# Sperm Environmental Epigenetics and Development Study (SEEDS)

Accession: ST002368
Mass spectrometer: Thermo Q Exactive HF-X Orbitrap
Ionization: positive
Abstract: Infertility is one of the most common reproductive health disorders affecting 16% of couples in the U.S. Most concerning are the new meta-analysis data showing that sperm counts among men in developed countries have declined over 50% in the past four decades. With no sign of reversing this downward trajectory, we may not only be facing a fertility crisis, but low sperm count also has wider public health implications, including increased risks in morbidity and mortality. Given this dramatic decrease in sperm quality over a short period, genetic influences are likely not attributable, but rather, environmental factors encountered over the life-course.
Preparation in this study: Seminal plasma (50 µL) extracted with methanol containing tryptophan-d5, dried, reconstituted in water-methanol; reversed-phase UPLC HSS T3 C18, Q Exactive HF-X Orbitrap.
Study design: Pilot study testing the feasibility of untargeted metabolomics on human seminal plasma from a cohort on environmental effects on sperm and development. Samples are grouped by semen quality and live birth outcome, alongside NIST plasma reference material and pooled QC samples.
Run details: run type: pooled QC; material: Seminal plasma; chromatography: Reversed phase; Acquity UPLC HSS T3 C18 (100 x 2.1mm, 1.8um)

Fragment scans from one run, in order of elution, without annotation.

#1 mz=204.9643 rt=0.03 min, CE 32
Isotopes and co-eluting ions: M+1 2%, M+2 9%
#m/z, I(rel)
192.965, 100
190.997, 84
174.954, 52
149.024, 34
172.989, 19
186.929, 19
84.960, 18
187.000, 17
158.996, 9

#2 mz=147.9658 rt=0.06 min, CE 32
#m/z, I(rel)
103.939, 100
84.960, 44
130.030, 41
121.950, 33
53.940, 28
111.024, 21
102.092, 21
88.953, 19
129.947, 19
130.087, 18
70.942, 17
69.934, 16
121.029, 16
106.993, 12

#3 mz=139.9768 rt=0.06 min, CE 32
#m/z, I(rel)
74.096, 100
96.078, 23
114.089, 18
130.982, 8
116.966, 5
129.986, 4
94.065, 3
112.076, 3
112.039, 3
130.124, 2
93.935, 2

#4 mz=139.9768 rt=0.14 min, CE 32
#m/z, I(rel)
74.096, 100
96.078, 22
114.089, 19
130.981, 10
94.065, 4
116.966, 3
129.985, 3
112.075, 3
122.061, 3
80.944, 2
58.066, 2

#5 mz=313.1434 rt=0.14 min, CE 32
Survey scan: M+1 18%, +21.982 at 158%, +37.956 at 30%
#m/z, I(rel)
299.061, 100
91.054, 96
149.025, 54
281.055, 20
145.067, 12

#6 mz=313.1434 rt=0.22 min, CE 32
#m/z, I(rel)
91.054, 100
299.063, 80
149.023, 51
281.053, 22
283.029, 18
285.855, 14
140.174, 13

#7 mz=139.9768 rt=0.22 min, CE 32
#m/z, I(rel)
74.096, 100
96.078, 24
114.089, 19
130.982, 9
116.966, 4
122.059, 3
112.039, 3
94.065, 3
93.935, 3
112.075, 3
102.099, 2

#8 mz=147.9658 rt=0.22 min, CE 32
#m/z, I(rel)
103.939, 100
121.951, 44
84.960, 42
130.030, 28
53.940, 28
102.092, 26
121.029, 22
111.023, 21
129.947, 18
90.948, 17
125.003, 17
69.934, 14
121.009, 13

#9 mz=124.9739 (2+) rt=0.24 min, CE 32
#m/z, I(rel)
124.974, 100
111.024, 80
97.028, 53
133.979, 48
88.953, 43
108.044, 36
97.008, 36
128.986, 23
79.055, 23
92.901, 23
82.065, 22
81.070, 21
97.040, 21
89.940, 19

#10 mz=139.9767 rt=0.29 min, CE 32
#m/z, I(rel)
74.096, 100
96.078, 28
114.089, 15
130.982, 8
94.065, 5
112.972, 3
129.987, 3
116.966, 2
93.938, 2
60.085, 2

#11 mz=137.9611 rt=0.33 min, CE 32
#m/z, I(rel)
121.029, 100
110.061, 98
95.087, 47
91.940, 42
92.949, 39
95.049, 38
119.943, 30
81.071, 26

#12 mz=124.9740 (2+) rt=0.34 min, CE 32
#m/z, I(rel)
124.974, 100
111.024, 87
133.979, 49
97.028, 48
88.952, 35
97.008, 33
108.044, 29
97.040, 24
128.987, 24
82.065, 22
92.900, 21
80.050, 18
97.065, 18
93.012, 17

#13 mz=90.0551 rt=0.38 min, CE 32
#m/z, I(rel)
72.081, 100
72.937, 32
71.930, 6
70.065, 5

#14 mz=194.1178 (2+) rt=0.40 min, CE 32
#m/z, I(rel)
194.119, 100
135.043, 31
135.946, 23
72.937, 20
175.978, 20
90.948, 18
55.935, 17
147.967, 15
179.958, 14
157.967, 14
149.061, 9
103.940, 9
89.940, 9
153.956, 9

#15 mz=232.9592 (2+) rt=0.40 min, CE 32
#m/z, I(rel)
232.963, 100
218.945, 60
214.922, 26
192.967, 12
160.097, 11
158.929, 9
184.913, 8
250.934, 8
84.959, 7
138.908, 7
222.976, 6
202.948, 6

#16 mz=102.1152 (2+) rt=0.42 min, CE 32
#m/z, I(rel)
71.073, 100
72.081, 48
85.089, 41
58.065, 39
112.112, 37
57.058, 23
84.081, 20
71.575, 9
129.140, 7
85.590, 4
70.066, 3
113.116, 3
73.085, 2

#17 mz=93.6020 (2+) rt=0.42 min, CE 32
#m/z, I(rel)
71.073, 100
112.112, 42
57.058, 42
72.081, 28
84.081, 18
58.065, 17
85.089, 13
70.065, 9
71.575, 8
55.055, 2
113.116, 2
57.559, 2

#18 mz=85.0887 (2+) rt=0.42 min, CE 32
#m/z, I(rel)
71.073, 100
57.058, 64
112.112, 44
70.065, 42
56.050, 14
55.055, 12
71.575, 7
85.089, 7
58.065, 7
72.081, 4
57.559, 3
113.115, 3
98.097, 2

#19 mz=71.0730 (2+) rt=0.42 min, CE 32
#m/z, I(rel)
55.055, 100
84.081, 94
57.058, 82
56.050, 62
112.112, 35
58.065, 25
71.074, 24
82.065, 18
67.054, 17
68.049, 12
83.086, 7
98.097, 4
85.084, 4
53.003, 4

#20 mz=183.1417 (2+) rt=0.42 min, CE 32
#m/z, I(rel)
112.112, 100
98.096, 61
129.139, 61
84.081, 50
58.065, 37
126.607, 31
176.092, 26
103.123, 25
97.029, 24
69.033, 23
147.612, 22
158.081, 21
72.081, 20
156.618, 20

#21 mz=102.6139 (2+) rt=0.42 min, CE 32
#m/z, I(rel)
71.073, 100
72.081, 49
85.089, 40
58.065, 38
112.112, 37
57.058, 23
84.081, 20
71.575, 9
129.139, 6
85.590, 5
70.065, 4
113.116, 4
84.959, 2

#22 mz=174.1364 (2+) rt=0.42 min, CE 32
#m/z, I(rel)
112.112, 100
98.096, 77
129.139, 53
84.081, 52
58.065, 42
176.092, 31
103.123, 27
69.034, 23
158.081, 21
97.029, 21
72.081, 21
85.029, 14
86.060, 13
155.154, 13

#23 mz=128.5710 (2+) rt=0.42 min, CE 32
#m/z, I(rel)
112.112, 100
72.081, 18
84.081, 16
58.066, 6

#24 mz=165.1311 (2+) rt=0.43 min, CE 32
#m/z, I(rel)
118.943, 100
90.948, 60
136.953, 50
104.963, 46
112.112, 40
74.953, 35
72.937, 24
98.096, 24
132.958, 19
88.932, 18
84.081, 17
150.968, 17
88.969, 14
105.935, 12

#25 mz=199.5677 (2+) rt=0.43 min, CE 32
#m/z, I(rel)
74.097, 100
128.571, 84
84.081, 69
183.912, 55
187.017, 50
184.970, 49
100.076, 43
114.052, 42
107.044, 34
70.065, 30
127.564, 25
86.096, 22
144.998, 21
72.937, 19

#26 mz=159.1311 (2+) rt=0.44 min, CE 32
#m/z, I(rel)
130.982, 100
144.998, 69
112.112, 59
129.139, 59
70.029, 49
116.966, 49
156.998, 26
80.945, 24
98.097, 18
58.065, 17
112.972, 17
203.223, 17
84.081, 16
98.955, 14

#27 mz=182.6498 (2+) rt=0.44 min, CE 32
#m/z, I(rel)
112.112, 100
129.139, 76
98.097, 73
84.081, 58
105.935, 40
58.065, 38
126.608, 36
103.123, 30
97.028, 27
176.092, 27
158.081, 26
69.034, 24
136.088, 23
149.961, 23

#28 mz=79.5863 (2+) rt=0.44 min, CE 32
#m/z, I(rel)
84.081, 100
57.058, 83
70.065, 27
58.065, 22
72.081, 18
55.055, 11
56.050, 10
112.112, 9
71.073, 8
85.084, 5
82.065, 5
57.559, 4

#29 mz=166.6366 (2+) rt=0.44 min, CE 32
#m/z, I(rel)
112.112, 100
149.610, 95
86.060, 72
84.045, 67
129.139, 65
85.089, 45
84.081, 43
58.065, 38
130.050, 30
110.097, 22
72.081, 22
98.060, 21
187.108, 21
84.960, 20

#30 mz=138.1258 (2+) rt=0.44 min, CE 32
#m/z, I(rel)
98.096, 100
112.112, 92
58.065, 49
84.081, 44
72.081, 37
121.028, 33
155.154, 27
130.086, 20
85.089, 19
103.123, 18
95.049, 17
70.065, 15
95.085, 13
99.602, 13

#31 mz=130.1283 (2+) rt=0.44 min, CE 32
#m/z, I(rel)
113.116, 100
85.084, 11
84.081, 10
112.112, 9
72.081, 9
73.084, 9
58.065, 6
84.044, 4
84.960, 4
59.069, 3
98.096, 2

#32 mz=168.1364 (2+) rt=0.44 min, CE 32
#m/z, I(rel)
105.935, 100
149.961, 79
123.946, 32
112.112, 22
117.935, 18
98.096, 15
72.937, 15
71.929, 15
89.940, 14
90.948, 12
55.935, 12
146.081, 12
84.081, 10
58.065, 9

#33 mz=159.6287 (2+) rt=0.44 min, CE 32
#m/z, I(rel)
129.139, 100
70.029, 91
112.112, 90
130.982, 84
144.998, 55
116.966, 47
72.081, 33
203.223, 27
98.097, 27
58.065, 24
84.081, 23
80.945, 21
74.024, 21
156.997, 20

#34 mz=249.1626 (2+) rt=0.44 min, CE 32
#m/z, I(rel)
110.072, 100
84.081, 98
129.103, 67
73.029, 41
60.045, 38
129.138, 24
106.049, 19
112.112, 18
166.097, 16
239.114, 15
165.132, 15
216.134, 14
127.123, 13
57.034, 11

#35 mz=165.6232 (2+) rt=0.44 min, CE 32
#m/z, I(rel)
112.112, 100
118.943, 69
90.948, 46
84.081, 45
98.097, 42
104.963, 36
136.953, 35
129.139, 27
58.065, 26
74.953, 25
149.610, 22
85.089, 19
72.937, 19
86.060, 18

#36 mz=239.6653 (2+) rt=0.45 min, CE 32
#m/z, I(rel)
160.097, 100
139.123, 83
157.134, 72
112.076, 39
84.081, 36
163.108, 34
126.092, 31
142.086, 28
82.065, 21
322.199, 21
100.076, 20
114.092, 17
118.086, 17
96.081, 17

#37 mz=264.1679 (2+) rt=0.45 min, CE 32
#m/z, I(rel)
110.072, 100
246.145, 73
84.081, 67
98.096, 49
176.093, 49
129.103, 39
112.113, 31
255.162, 31
158.082, 29
283.033, 24
247.141, 23
129.139, 17
220.088, 17
226.141, 17

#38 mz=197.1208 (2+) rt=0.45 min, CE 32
#m/z, I(rel)
106.592, 100
112.112, 62
155.118, 58
129.019, 55
129.139, 42
84.081, 41
72.081, 33
115.106, 28
146.166, 24
58.066, 21
229.205, 21
168.067, 21
148.604, 19
92.576, 19

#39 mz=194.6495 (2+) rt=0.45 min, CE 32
#m/z, I(rel)
84.080, 100
112.112, 81
129.139, 45
58.065, 33
84.960, 29
98.096, 26
135.044, 25
129.076, 23
126.054, 22
124.075, 22
110.072, 22
176.986, 21
147.967, 20
129.104, 20

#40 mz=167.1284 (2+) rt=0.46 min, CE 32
#m/z, I(rel)
112.112, 100
149.610, 92
86.060, 76
84.045, 70
129.139, 65
84.960, 51
84.081, 48
85.089, 40
58.065, 36
105.935, 31
130.050, 25
110.096, 25
158.615, 23
72.081, 23

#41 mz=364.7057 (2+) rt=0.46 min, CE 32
#m/z, I(rel)
129.139, 100
112.112, 64
84.081, 64
227.223, 36
329.255, 35
129.104, 34
364.705, 25
127.123, 25
347.267, 20
239.223, 19
291.191, 16
156.077, 13
293.234, 9
153.138, 9

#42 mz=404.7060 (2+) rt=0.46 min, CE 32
#m/z, I(rel)
404.707, 100
110.071, 97
156.077, 28
256.133, 27
274.200, 25
291.166, 16
253.095, 15
129.102, 14
271.198, 14
213.098, 11
288.179, 10
84.081, 9
395.712, 8
195.082, 7

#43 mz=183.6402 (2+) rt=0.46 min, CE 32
#m/z, I(rel)
112.112, 100
98.096, 69
129.139, 68
84.081, 62
58.065, 47
126.608, 33
176.092, 30
158.082, 28
97.029, 25
103.123, 25
72.081, 25
69.034, 24
156.618, 22
85.028, 17

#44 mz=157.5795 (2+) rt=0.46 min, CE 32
#m/z, I(rel)
89.107, 100
72.081, 95
84.081, 89
70.065, 60
112.112, 41
98.096, 24
58.065, 22
149.610, 21
115.123, 19
85.089, 17
84.045, 11
86.060, 11
71.073, 11
129.139, 10

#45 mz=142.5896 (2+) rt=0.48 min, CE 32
#m/z, I(rel)
110.071, 100
84.081, 33
98.960, 24
83.042, 19
111.074, 10
84.944, 9
130.086, 7
155.093, 7
156.076, 6
67.054, 6
100.939, 5
128.934, 5
66.933, 5
110.923, 4

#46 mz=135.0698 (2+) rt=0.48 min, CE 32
#m/z, I(rel)
84.960, 100
84.081, 48
70.980, 37
98.096, 33
88.990, 31
88.953, 20
116.985, 16
226.092, 15
72.081, 14
103.123, 12
96.081, 11
70.065, 11
89.107, 10
238.091, 10

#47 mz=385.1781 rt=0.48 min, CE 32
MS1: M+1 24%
#m/z, I(rel)
271.198, 100
385.177, 23
243.204, 5
374.941, 3
242.952, 2

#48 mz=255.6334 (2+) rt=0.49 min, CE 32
#m/z, I(rel)
240.917, 100
196.927, 91
258.928, 88
214.938, 64
228.086, 55
236.920, 25
241.918, 23
132.998, 20
178.917, 20
259.929, 19
197.929, 19
114.988, 17
86.993, 17
84.960, 14

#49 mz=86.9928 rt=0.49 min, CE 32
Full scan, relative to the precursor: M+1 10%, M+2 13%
#m/z, I(rel)
68.982, 100
86.993, 30
69.983, 2

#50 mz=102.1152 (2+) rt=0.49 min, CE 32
#m/z, I(rel)
71.073, 100
72.081, 45
84.960, 45
85.089, 39
112.112, 37
58.065, 36
84.081, 22
57.058, 21
71.575, 7
85.590, 5
129.139, 5
71.952, 4
70.065, 4
113.116, 2

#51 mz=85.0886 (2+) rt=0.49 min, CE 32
#m/z, I(rel)
71.952, 100
71.073, 83
57.058, 55
70.065, 42
112.112, 40
56.965, 27
56.050, 13
55.055, 12
58.065, 8
85.089, 7
100.941, 5
72.081, 4
162.241, 4
90.163, 4

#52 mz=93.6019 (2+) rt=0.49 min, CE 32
#m/z, I(rel)
71.073, 100
57.058, 45
112.112, 41
72.081, 27
84.081, 22
58.065, 16
85.089, 13
70.065, 10
71.575, 7
56.050, 3
57.560, 2

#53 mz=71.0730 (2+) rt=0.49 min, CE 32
#m/z, I(rel)
55.055, 100
84.081, 93
57.058, 87
56.050, 61
112.112, 39
58.065, 25
71.074, 22
82.065, 19
67.054, 15
68.050, 13
119.430, 4

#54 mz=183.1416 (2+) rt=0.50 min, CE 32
#m/z, I(rel)
112.112, 100
129.139, 77
98.096, 71
84.081, 61
58.065, 44
176.092, 31
164.972, 30
158.080, 28
126.607, 27
103.123, 27
69.034, 25
97.028, 25
72.081, 24
156.619, 22

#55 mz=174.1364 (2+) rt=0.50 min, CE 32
#m/z, I(rel)
98.960, 100
112.112, 90
128.934, 78
98.096, 72
84.081, 48
84.960, 47
129.139, 41
84.944, 41
142.949, 40
176.092, 38
100.939, 31
58.065, 30
72.081, 24
146.945, 21

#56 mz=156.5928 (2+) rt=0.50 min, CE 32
#m/z, I(rel)
110.071, 100
70.065, 57
133.590, 34
111.078, 22
104.066, 20
112.087, 17
84.960, 15
127.069, 15
175.119, 14
60.056, 11
100.939, 9
84.944, 9
95.061, 8
83.060, 7

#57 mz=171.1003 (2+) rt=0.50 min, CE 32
#m/z, I(rel)
84.081, 100
110.071, 35
156.077, 33
213.098, 31
195.088, 18
167.092, 14
88.953, 14
84.960, 8
162.587, 7
122.072, 6
178.061, 6
139.585, 5
85.084, 3
150.066, 3

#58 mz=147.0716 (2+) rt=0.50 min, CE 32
#m/z, I(rel)
73.084, 100
72.081, 94
113.115, 63
110.071, 51
68.982, 46
130.142, 43
86.993, 28
101.008, 26
84.081, 23
114.988, 21
101.558, 16
124.069, 13
82.053, 13
100.939, 11

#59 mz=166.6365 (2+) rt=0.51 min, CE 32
#m/z, I(rel)
84.960, 100
130.965, 13
149.610, 8
112.112, 8
148.976, 6
86.060, 6
102.970, 5
129.139, 5
84.045, 5
85.089, 4
84.081, 3
116.985, 3
134.996, 3
130.051, 2

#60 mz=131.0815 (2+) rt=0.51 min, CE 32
#m/z, I(rel)
84.960, 100
84.081, 11
86.943, 7
101.563, 7
102.938, 7
78.560, 6
84.928, 5
112.922, 4
64.563, 3
129.103, 3
91.053, 3
71.952, 2
68.932, 2

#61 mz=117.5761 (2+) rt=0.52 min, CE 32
#m/z, I(rel)
84.960, 100
84.081, 12
100.112, 7
70.980, 5
60.045, 5
130.087, 4
71.952, 4
72.081, 4

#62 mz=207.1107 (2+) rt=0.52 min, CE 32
#m/z, I(rel)
188.955, 100
110.072, 94
84.081, 82
192.985, 57
84.960, 50
84.044, 42
102.055, 33
161.012, 30
130.050, 30
207.111, 20
184.107, 19
179.023, 18
198.106, 15
170.943, 14

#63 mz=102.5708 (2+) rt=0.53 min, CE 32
#m/z, I(rel)
84.960, 100
71.952, 11
71.073, 6
56.965, 3
72.080, 2

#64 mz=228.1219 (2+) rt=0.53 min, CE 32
#m/z, I(rel)
90.977, 100
84.081, 50
210.096, 38
91.980, 38
229.999, 35
213.100, 33
110.072, 29
88.040, 26
176.093, 24
156.077, 22
84.960, 20
85.084, 17
129.103, 15
162.588, 14

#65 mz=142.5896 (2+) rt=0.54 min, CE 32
#m/z, I(rel)
110.072, 100
98.960, 37
84.081, 32
83.042, 22
84.944, 14
111.074, 10
100.940, 10
128.934, 9
66.934, 8
110.924, 8
130.087, 7
156.077, 6
67.054, 6
155.094, 5

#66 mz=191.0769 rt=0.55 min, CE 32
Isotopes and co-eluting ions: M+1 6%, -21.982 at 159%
#m/z, I(rel)
191.077, 100
122.924, 1

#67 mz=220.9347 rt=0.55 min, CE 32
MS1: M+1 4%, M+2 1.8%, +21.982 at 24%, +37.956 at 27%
#m/z, I(rel)
90.977, 100
202.971, 9
184.960, 2

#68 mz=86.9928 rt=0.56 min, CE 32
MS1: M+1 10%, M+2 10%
#m/z, I(rel)
68.982, 100
86.993, 37
58.723, 3
50.090, 2

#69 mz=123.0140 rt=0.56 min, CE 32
#m/z, I(rel)
90.032, 100
106.082, 90
111.105, 90
69.082, 89
119.894, 88
101.985, 80
64.950, 76
51.977, 74
86.993, 73
115.119, 73
80.999, 72

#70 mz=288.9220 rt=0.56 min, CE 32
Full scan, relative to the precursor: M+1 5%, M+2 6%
#m/z, I(rel)
90.977, 100
220.934, 50
106.951, 4

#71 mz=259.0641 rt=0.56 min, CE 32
#m/z, I(rel)
191.077, 100
122.925, 53

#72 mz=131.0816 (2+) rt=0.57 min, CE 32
#m/z, I(rel)
85.085, 100
84.081, 46
78.560, 15
101.563, 14
84.960, 11
102.937, 9
86.943, 9
129.103, 7
64.563, 6
84.927, 6
91.052, 4
185.093, 3
147.113, 3
87.055, 2

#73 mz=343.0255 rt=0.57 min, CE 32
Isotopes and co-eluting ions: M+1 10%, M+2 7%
#m/z, I(rel)
207.051, 100
191.077, 13
122.924, 3

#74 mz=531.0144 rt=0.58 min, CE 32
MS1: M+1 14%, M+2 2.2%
#m/z, I(rel)
191.077, 100
327.051, 26
122.925, 11
259.064, 6
258.899, 5
242.926, 4
106.951, 2

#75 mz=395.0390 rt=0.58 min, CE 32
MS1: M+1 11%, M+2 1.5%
#m/z, I(rel)
191.077, 100
122.925, 64
190.912, 8
327.050, 6
106.951, 5
259.063, 5
258.900, 3
174.938, 3

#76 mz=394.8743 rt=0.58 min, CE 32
#m/z, I(rel)
191.077, 100
122.925, 67
190.912, 7
106.951, 6
259.064, 5
327.050, 5
258.898, 4
174.938, 3

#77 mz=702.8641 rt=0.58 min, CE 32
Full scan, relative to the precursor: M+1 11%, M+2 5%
#m/z, I(rel)
226.951, 100
158.964, 42
90.977, 38
362.926, 27
430.915, 8
294.939, 8

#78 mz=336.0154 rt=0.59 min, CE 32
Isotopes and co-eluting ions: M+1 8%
#m/z, I(rel)
200.041, 100
180.904, 3

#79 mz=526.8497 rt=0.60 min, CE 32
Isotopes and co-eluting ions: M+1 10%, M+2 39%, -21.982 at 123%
#m/z, I(rel)
254.899, 100
186.912, 94
322.888, 87
191.077, 32
207.051, 30
164.930, 27
112.896, 26
200.041, 25
344.822, 18
216.015, 16
244.871, 14
202.887, 14
412.958, 13
412.814, 11

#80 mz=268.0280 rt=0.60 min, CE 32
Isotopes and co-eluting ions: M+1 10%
#m/z, I(rel)
200.041, 100
199.992, 22
150.014, 8
164.930, 4

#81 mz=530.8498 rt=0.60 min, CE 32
#m/z, I(rel)
200.040, 100
219.083, 81
150.014, 80
164.930, 23
216.014, 20
177.025, 18
165.988, 17
277.040, 14
191.076, 13
180.904, 13
112.896, 11
235.057, 11
159.050, 10
404.060, 9

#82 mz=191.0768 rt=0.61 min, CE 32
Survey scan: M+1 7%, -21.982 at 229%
#m/z, I(rel)
191.078, 100
173.030, 35
80.045, 4
62.982, 4

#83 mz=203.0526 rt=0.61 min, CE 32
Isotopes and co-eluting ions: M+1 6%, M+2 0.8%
#m/z, I(rel)
203.053, 100
129.139, 25
112.112, 20
66.994, 2

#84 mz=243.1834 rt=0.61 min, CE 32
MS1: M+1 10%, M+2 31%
#m/z, I(rel)
104.107, 100
110.071, 3

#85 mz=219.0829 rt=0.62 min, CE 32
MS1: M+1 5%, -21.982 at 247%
#m/z, I(rel)
219.083, 100
159.051, 48
177.061, 19
84.081, 12
85.084, 10
211.974, 4

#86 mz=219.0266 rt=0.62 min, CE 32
#m/z, I(rel)
159.051, 100
84.081, 60
177.060, 42
85.084, 28
130.086, 11
202.129, 9
86.993, 7
155.101, 7
179.159, 7

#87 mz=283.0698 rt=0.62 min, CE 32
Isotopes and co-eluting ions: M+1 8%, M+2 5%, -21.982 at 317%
#m/z, I(rel)
283.070, 100
152.959, 1

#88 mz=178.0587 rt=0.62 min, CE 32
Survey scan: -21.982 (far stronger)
#m/z, I(rel)
178.055, 100
126.592, 62
83.067, 57
63.025, 55

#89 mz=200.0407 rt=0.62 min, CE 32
#m/z, I(rel)
194.555, 100
120.574, 99
77.879, 95

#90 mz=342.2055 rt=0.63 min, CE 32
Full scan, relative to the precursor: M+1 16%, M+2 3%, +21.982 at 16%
#m/z, I(rel)
104.107, 100

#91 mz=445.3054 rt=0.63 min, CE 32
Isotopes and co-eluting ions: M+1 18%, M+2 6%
#m/z, I(rel)
104.107, 100
